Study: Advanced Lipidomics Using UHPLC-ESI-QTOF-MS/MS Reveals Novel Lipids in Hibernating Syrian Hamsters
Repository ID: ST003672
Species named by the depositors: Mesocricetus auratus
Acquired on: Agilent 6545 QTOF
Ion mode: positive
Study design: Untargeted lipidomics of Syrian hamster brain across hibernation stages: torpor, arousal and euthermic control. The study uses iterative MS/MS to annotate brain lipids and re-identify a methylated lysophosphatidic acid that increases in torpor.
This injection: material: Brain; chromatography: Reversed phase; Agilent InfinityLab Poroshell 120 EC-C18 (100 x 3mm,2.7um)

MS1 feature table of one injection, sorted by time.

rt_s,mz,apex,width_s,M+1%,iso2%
299,294.205,3.7e2,6,-,-
301,419.315,1.2e3,41,-,-
301,178.123,4.4e2,15,-,-
301,508.457,1.1e3,6,-,-
301,824.578,9.5e2,8,-,-
301,756.515,5.0e2,6,-,-
301,860.647,4.2e2,8,-,-
302,1119.999,9.5e2,5,133,-
302,830.534,4.4e2,6,-,-
302,1494.826,4.3e2,3,-,-
302,924.015,4.3e2,19,-,-
303,1076.032,1.6e3,6,98,-
303,618.506,1.4e3,8,-,-
303,1098.014,1.3e3,5,110,-
303,619.513,1.2e3,12,-,-
303,1109.008,1.1e3,5,111,-
303,602.513,7.2e2,8,53,-
303,762.553,5.5e2,8,-,-
303,768.581,4.2e2,11,-,-
303,734.531,3.9e2,8,-,-
304,562.519,9.5e2,8,-,-
304,703.490,6.0e2,6,-,-
306,488.394,5.3e2,34,-,-
307,385.347,1.6e3,6,-,-
307,464.430,1.0e3,7,-,-
307,423.339,1.0e3,11,-,-
307,760.549,8.8e2,22,-,-
307,167.154,5.1e2,13,-,-
307,750.556,5.0e2,5,-,-
307,788.552,4.6e2,11,-,-
307,620.518,4.3e2,9,-,-
308,213.009,5.6e2,53,-,-
308,583.446,5.0e2,7,-,-
308,437.353,4.1e2,26,-,-
309,621.483,1.4e3,5,43,-
310,578.514,8.5e2,11,43,-
312,896.559,8.0e2,5,-,-
312,876.644,6.0e2,7,-,-
312,836.538,5.0e2,25,-,-
312,377.329,4.2e2,5,-,-
312,880.564,5.7e2,6,-,-
312,758.568,4.8e2,13,-,-
312,811.556,4.5e2,4,65,-
312,399.352,3.9e2,11,-,-
312,759.574,5.3e2,2,-,-
312,478.373,3.8e2,8,-,-
313,790.591,6.6e2,16,-,-
313,395.355,4.2e2,18,-,-
314,420.404,6.8e2,5,-,-
314,461.430,5.2e2,9,-,-
314,333.334,4.2e2,4,-,-
316,791.592,5.0e2,12,-,-
316,165.055,4.0e2,8,-,-
316,750.531,5.0e2,12,65,-
316,703.529,4.3e2,4,-,-
316,140.126,3.8e2,14,-,-
317,734.532,5.4e2,13,-,-
318,796.546,1.5e3,12,56,-
318,832.617,1.3e3,10,54,-
318,112.094,4.8e2,7,-,-
318,822.558,4.6e2,47,-,-
318,456.284,4.5e2,7,-,-
318,716.520,3.8e2,14,-,-
319,732.546,4.1e2,10,-,-
319,788.546,5.9e2,15,-,-
319,162.112,4.5e2,3,-,-
320,716.228,8.4e2,5,-,-
320,148.953,4.6e2,6,-,-
321,717.229,6.5e2,3,-,-
321,520.332,4.6e2,41,-,-
321,757.255,7.6e2,4,76,58
321,718.228,5.9e2,2,-,-
322,140.126,5.5e2,18,-,-
322,628.499,3.9e2,26,-,-
324,742.537,6.5e2,10,59,-
324,640.194,5.2e2,5,-,-
324,731.510,4.2e2,16,-,-
324,760.548,1.1e3,13,-,-
324,804.536,7.2e2,17,-,-
324,790.562,5.0e2,5,-,-
324,782.530,4.7e2,15,-,-
325,715.511,5.2e2,14,-,-
325,372.321,3.9e2,7,-,-
325,767.577,7.5e2,8,49,-
325,924.013,4.3e2,11,-,-
325,469.393,4.0e2,26,-,-
325,571.461,3.9e2,24,-,-
326,631.483,6.7e2,6,-,-
326,834.631,6.3e2,5,-,-
326,846.586,4.3e2,24,76,-
326,919.493,9.4e2,8,80,-
326,816.574,6.8e2,9,-,-
326,425.365,3.9e2,7,-,-
327,401.345,4.6e2,23,-,-
327,746.534,4.5e2,5,-,-
327,327.202,4.3e2,12,-,-
327,705.510,4.0e2,4,-,-
327,392.287,3.8e2,9,-,-
328,762.600,1.8e3,5,45,-
328,636.567,1.4e3,4,37,-
328,763.560,8.0e2,7,56,-
328,807.592,7.1e2,20,-,-
328,732.517,4.9e2,27,-,-
328,834.592,4.1e2,9,-,-
328,930.986,6.4e2,12,83,-
328,151.096,4.8e2,14,-,-
330,344.227,9.3e2,6,-,-
330,784.585,5.6e2,8,-,-
330,657.500,6.7e2,6,-,-
330,112.095,5.2e2,31,-,-
330,815.563,4.6e2,5,-,-
330,791.590,7.7e2,8,-,-
330,564.358,6.3e2,34,-,-
330,448.350,5.9e2,24,-,-
330,298.346,5.2e2,55,-,-
330,846.619,5.1e2,14,-,-
331,726.545,4.9e2,5,-,-
331,963.457,1.7e3,10,90,-
331,930.485,7.5e2,10,-,-
331,758.534,7.0e2,13,62,-
331,744.553,6.7e2,6,50,-
331,360.362,4.0e2,11,-,-
332,1181.750,1.8e3,6,65,30
332,1203.732,1.6e3,6,64,27
332,399.325,1.3e3,6,32,-
332,974.447,6.8e2,7,110,-
332,728.602,4.9e2,4,-,-
332,1057.430,4.1e2,9,122,-
332,735.585,4.0e2,8,-,-
332,766.538,3.7e2,6,-,-
333,751.582,9.9e2,18,60,-
333,750.568,5.0e2,13,-,-
333,377.329,4.4e2,21,-,-
333,384.295,3.8e2,8,-,-
334,686.182,1.4e3,6,68,40
334,789.576,6.6e2,10,-,-
334,457.379,5.2e2,5,-,-
334,833.620,4.3e2,4,-,-
334,824.545,3.8e2,5,-,-
335,700.570,4.8e2,7,67,-
336,509.431,7.2e2,6,-,-
336,799.566,3.8e2,3,-,-
336,456.285,3.7e2,2,-,-
336,104.992,4.6e2,24,-,-
336,505.396,1.6e3,44,-,-
337,790.589,6.6e2,18,68,-
337,790.543,5.8e2,8,-,-
337,842.589,8.7e2,8,55,-
337,768.580,3.7e2,2,-,-
338,826.593,6.8e2,19,73,-
339,440.410,5.1e2,4,-,-
340,188.968,5.4e2,19,-,-
340,391.351,4.4e2,14,-,-
340,198.993,3.9e2,21,-,-
340,761.585,5.2e2,13,-,-
340,384.294,3.8e2,5,-,-
340,148.954,4.4e2,3,-,-
340,162.112,4.1e2,3,-,-
341,447.346,1.4e3,32,-,-
341,469.328,4.1e2,14,-,-
341,506.401,7.6e2,35,-,-
341,737.501,6.4e2,9,72,-
341,797.551,4.9e2,14,-,-
342,760.583,7.9e2,10,-,-
342,742.538,4.9e2,10,-,-
342,386.349,4.8e2,6,-,-
343,733.571,6.7e2,9,60,-
343,171.157,4.0e2,2,-,-
343,385.346,1.5e3,5,-,-
343,388.318,3.8e2,8,-,-
343,763.603,3.7e2,5,-,-
344,294.206,4.1e2,21,-,-
344,824.577,8.7e2,5,39,-
344,806.535,5.8e2,11,-,-
344,779.596,4.8e2,4,-,-
344,384.294,3.8e2,4,-,-
344,401.345,4.5e2,3,-,-
344,571.461,4.0e2,8,-,-
345,469.394,4.2e2,3,-,-
345,485.431,7.9e2,6,40,-
345,793.577,5.2e2,35,-,-
345,228.179,4.1e2,3,-,-
345,427.380,3.9e2,6,-,-
346,214.252,4.4e2,7,-,-
346,766.537,9.5e2,7,60,-
346,425.365,4.8e2,23,-,-
346,151.096,4.5e2,4,-,-
346,748.562,6.0e2,5,-,-
346,230.956,3.9e2,9,-,-
347,126.111,7.0e2,5,-,-
347,104.992,4.3e2,4,-,-
347,327.200,3.9e2,4,-,-
348,726.585,6.2e2,5,-,-
348,612.555,5.3e2,26,-,-
348,360.362,4.8e2,5,-,-
348,758.533,4.5e2,7,62,-
348,726.545,8.0e2,7,63,-
348,828.609,4.8e2,19,-,-
348,641.545,3.8e2,7,-,-
348,1122.546,3.8e2,6,-,-
